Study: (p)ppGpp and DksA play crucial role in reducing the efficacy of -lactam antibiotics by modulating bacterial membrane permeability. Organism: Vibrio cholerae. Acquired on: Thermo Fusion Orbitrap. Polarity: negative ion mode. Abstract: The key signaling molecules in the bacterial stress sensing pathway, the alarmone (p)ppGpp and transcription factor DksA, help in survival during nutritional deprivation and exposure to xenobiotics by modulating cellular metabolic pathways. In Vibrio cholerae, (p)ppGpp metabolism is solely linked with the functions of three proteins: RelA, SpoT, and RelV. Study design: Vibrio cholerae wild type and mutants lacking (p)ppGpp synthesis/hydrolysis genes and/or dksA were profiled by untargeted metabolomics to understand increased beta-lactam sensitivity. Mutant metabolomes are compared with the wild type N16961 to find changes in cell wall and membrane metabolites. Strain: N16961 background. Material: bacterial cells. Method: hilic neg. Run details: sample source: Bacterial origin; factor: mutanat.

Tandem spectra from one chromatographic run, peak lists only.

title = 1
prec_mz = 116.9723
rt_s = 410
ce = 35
#ProductMz,Abundance
50.0080,13
59.0133,50
73.0291,100
99.9252,19
$$$$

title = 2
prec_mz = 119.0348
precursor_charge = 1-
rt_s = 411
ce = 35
#ProductMz,Abundance
59.0135,100
$$$$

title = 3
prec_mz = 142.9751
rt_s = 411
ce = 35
#ProductMz,Abundance
59.0135,100
80.9163,4
$$$$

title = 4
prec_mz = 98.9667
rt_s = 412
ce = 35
#ProductMz,Abundance
59.0133,59
59.1539,23
60.9929,100
61.6242,22
69.4221,20
71.1651,19
78.1278,20
80.9630,19
87.3413,23
$$$$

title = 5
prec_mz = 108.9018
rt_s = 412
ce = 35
#ProductMz,Abundance
65.9467,78
67.0402,91
100.8997,100
$$$$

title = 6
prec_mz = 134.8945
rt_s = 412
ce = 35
#ProductMz,Abundance
59.0134,25
94.1070,22
96.0113,19
96.9694,26
100.8584,20
107.0356,31
131.9636,23
134.8943,100
$$$$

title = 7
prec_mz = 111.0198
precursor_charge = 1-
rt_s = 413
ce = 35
#ProductMz,Abundance
61.7278,38
63.3096,36
64.6903,39
71.3283,36
108.7970,37
111.0195,100
$$$$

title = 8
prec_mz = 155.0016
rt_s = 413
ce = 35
#ProductMz,Abundance
59.0135,100
76.9695,3
78.9587,4
$$$$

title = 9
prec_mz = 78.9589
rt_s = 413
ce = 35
#ProductMz,Abundance
53.9516,13
63.5905,14
68.5424,12
68.9206,15
78.9586,100
$$$$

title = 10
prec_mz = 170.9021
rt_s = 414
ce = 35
#ProductMz,Abundance
50.9383,8
78.9587,100
96.9690,34
$$$$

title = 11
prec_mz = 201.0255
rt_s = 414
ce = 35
#ProductMz,Abundance
50.1409,13
59.0135,100
59.8182,12
61.1513,13
64.8718,14
74.2194,13
$$$$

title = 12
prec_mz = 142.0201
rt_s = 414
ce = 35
#ProductMz,Abundance
59.0135,100
60.0169,20
$$$$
